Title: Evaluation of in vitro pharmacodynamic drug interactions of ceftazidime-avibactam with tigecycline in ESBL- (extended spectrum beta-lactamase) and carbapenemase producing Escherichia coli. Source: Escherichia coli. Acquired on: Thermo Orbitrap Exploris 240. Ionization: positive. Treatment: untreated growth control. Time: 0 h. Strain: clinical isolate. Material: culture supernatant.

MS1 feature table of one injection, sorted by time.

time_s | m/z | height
215 | 651.4066 | 2.8e6
215 | 281.0985 | 1.2e6
215 | 245.1282 | 1.1e6
215 | 460.2633 | 1.0e6
215 | 617.4223 | 8.3e5
215 | 270.1818 | 7.1e5
215 | 298.2122 | 6.2e5
216 | 399.2599 | 5.1e6
216 | 121.0646 | 1.8e6
216 | 318.2294 | 1.7e6
216 | 532.3698 | 1.6e6
216 | 200.1474 | 1.2e6
216 | 259.1651 | 8.9e5
216 | 530.3542 | 6.5e5
216 | 156.0765 | 6.4e5
217 | 229.0974 | 1.2e6
217 | 497.2422 | 1.2e6
217 | 104.1093 | 7.8e5
217 | 138.0912 | 6.5e5
218 | 185.1647 | 4.6e6
218 | 566.3542 | 4.3e6
218 | 231.1798 | 3.2e6
218 | 247.1438 | 2.8e6
218 | 231.1229 | 2.2e6
218 | 482.2966 | 1.4e6
218 | 671.3749 | 6.1e5
218 | 560.3284 | 6.0e5
219 | 72.0794 | 3.9e6
219 | 338.2046 | 2.3e6
219 | 270.1818 | 1.6e6
219 | 570.3026 | 1.3e6
219 | 219.1490 | 1.2e6
219 | 279.1335 | 1.1e6
219 | 298.1297 | 1.1e6
219 | 579.3580 | 7.6e5
219 | 374.1474 | 6.3e5
220 | 564.3384 | 2.2e6
220 | 461.3330 | 1.8e6
220 | 354.1787 | 1.6e6
220 | 120.0806 | 1.4e6
220 | 629.4222 | 1.4e6
220 | 400.2634 | 1.1e6
220 | 585.4074 | 1.1e6
220 | 548.3647 | 9.7e5
221 | 232.1672 | 7.3e6
221 | 272.1984 | 1.5e6
221 | 358.1734 | 9.3e5
222 | 231.2164 | 2.1e6
222 | 231.1200 | 1.8e6
222 | 228.4185 | 1.0e6
222 | 186.1680 | 6.3e5
222 | 235.1263 | 6.0e5
223 | 231.2187 | 2.4e6
223 | 231.1821 | 2.2e6
223 | 233.1702 | 7.8e5
224 | 491.2859 | 7.2e6
224 | 233.1770 | 4.9e6
224 | 271.1893 | 3.8e6
224 | 461.2424 | 3.3e6
224 | 112.0868 | 2.7e6
224 | 723.3910 | 1.4e6
224 | 236.1158 | 1.3e6
224 | 319.2053 | 6.9e5
224 | 556.3330 | 6.8e5
225 | 231.1581 | 1.9e6
225 | 665.3380 | 1.2e6
225 | 253.1521 | 7.0e5
226 | 342.2495 | 1.3e6
226 | 231.1928 | 7.8e5
226 | 69.0697 | 6.0e5
227 | 86.0947 | 1.2e6
227 | 200.1279 | 1.2e6
227 | 639.4186 | 8.9e5
227 | 73.0840 | 6.4e5
228 | 130.0497 | 1.4e6
228 | 270.2029 | 7.4e5
229 | 462.2459 | 8.4e5
229 | 257.1858 | 8.3e5
229 | 562.3804 | 7.8e5
229 | 548.3185 | 5.9e5
230 | 385.2442 | 3.5e6
230 | 196.0966 | 6.5e5
231 | 627.4067 | 1.8e6
233 | 221.0920 | 5.4e6
233 | 229.1467 | 2.0e6
233 | 493.2287 | 1.8e6
233 | 271.1762 | 1.5e6
234 | 120.0806 | 2.1e6
235 | 160.1330 | 3.6e6
235 | 639.4052 | 8.5e5
236 | 221.1032 | 8.9e5
237 | 259.1286 | 7.1e5
237 | 256.1652 | 6.7e5
238 | 131.1177 | 3.0e6
239 | 327.2104 | 3.8e6
239 | 120.0806 | 2.3e6
239 | 426.2020 | 1.8e6
239 | 548.2838 | 9.5e5
239 | 779.5123 | 6.9e5
240 | 542.3542 | 2.0e6
240 | 442.2656 | 1.4e6
240 | 305.3029 | 7.8e5
240 | 132.1038 | 7.6e5
242 | 348.1950 | 1.3e6
244 | 738.4748 | 2.7e6
244 | 532.3099 | 1.3e6
244 | 576.3413 | 1.3e6
244 | 454.2655 | 7.6e5
244 | 570.3490 | 6.7e5
244 | 267.1606 | 6.0e5
245 | 127.1228 | 6.4e5
246 | 295.1759 | 2.4e6
246 | 751.5063 | 1.0e6
246 | 265.1451 | 8.2e5
246 | 106.0497 | 6.6e5
247 | 340.1693 | 6.1e5
248 | 355.1497 | 4.4e6
248 | 120.0806 | 3.3e6
248 | 213.1234 | 1.3e6
248 | 435.1759 | 1.3e6
249 | 70.0638 | 6.1e6
249 | 596.3280 | 1.4e6
249 | 584.3004 | 9.6e5
249 | 229.2466 | 6.5e5
249 | 229.0607 | 6.3e5
250 | 339.1660 | 3.5e6
250 | 392.1925 | 8.3e5
251 | 412.2109 | 6.6e5
251 | 477.2815 | 6.0e5
252 | 583.2966 | 2.5e6
252 | 229.1801 | 1.0e6
253 | 635.4116 | 4.0e6
253 | 213.1596 | 1.3e6
254 | 311.1599 | 1.8e6
254 | 530.3543 | 1.7e6
254 | 583.3919 | 1.3e6
254 | 554.3540 | 9.6e5
254 | 267.1612 | 7.6e5
254 | 669.3957 | 7.0e5
254 | 479.2845 | 5.9e5
255 | 663.3224 | 1.1e6
256 | 229.2024 | 4.1e6
256 | 74.0711 | 4.0e6
256 | 416.2153 | 1.1e6
256 | 267.1103 | 8.0e5
257 | 587.3867 | 1.3e6
257 | 543.3604 | 7.0e5
258 | 432.1893 | 1.1e6
258 | 561.3001 | 7.0e5
258 | 132.0983 | 6.5e5
258 | 558.3128 | 6.1e5
259 | 539.3181 | 6.6e6
259 | 251.1365 | 1.9e6
259 | 578.3210 | 1.1e6
259 | 624.3863 | 9.0e5
259 | 686.3594 | 8.5e5
260 | 133.1051 | 4.9e6
260 | 457.3016 | 3.5e6
260 | 183.1490 | 2.3e6
260 | 346.2333 | 1.1e6
260 | 656.3649 | 1.0e6
260 | 232.1618 | 9.7e5
260 | 458.2128 | 6.3e5
260 | 229.1641 | 6.8e6
260 | 229.1380 | 1.9e6
260 | 229.1687 | 1.7e6
260 | 228.4188 | 1.1e6
260 | 86.0948 | 9.0e5
260 | 429.2704 | 7.3e5
260 | 611.3751 | 7.2e5
261 | 229.1424 | 4.4e6
261 | 214.1185 | 3.2e6
261 | 334.1794 | 1.5e6
261 | 607.3804 | 1.1e6
261 | 620.3642 | 8.5e5
262 | 229.2004 | 3.1e6
262 | 742.4695 | 1.9e6
262 | 562.3259 | 1.1e6
262 | 699.4466 | 9.0e5
262 | 229.1824 | 8.0e5
263 | 231.1545 | 1.0e6
264 | 181.0970 | 1.3e6
264 | 299.1599 | 1.1e6
264 | 536.3047 | 1.0e6
264 | 232.1673 | 6.1e5
265 | 417.2164 | 2.1e6
265 | 698.4435 | 2.0e6
265 | 711.4752 | 1.5e6
265 | 559.3806 | 1.2e6
265 | 189.1233 | 9.5e5
265 | 219.1337 | 7.2e5
265 | 229.0608 | 6.8e5
266 | 225.1598 | 4.3e6
266 | 755.5010 | 1.5e6
266 | 552.2785 | 1.2e6
266 | 229.0637 | 7.8e5
266 | 527.3068 | 6.6e5
266 | 701.4433 | 6.3e5
266 | 562.3816 | 6.2e5
267 | 212.0739 | 1.2e6
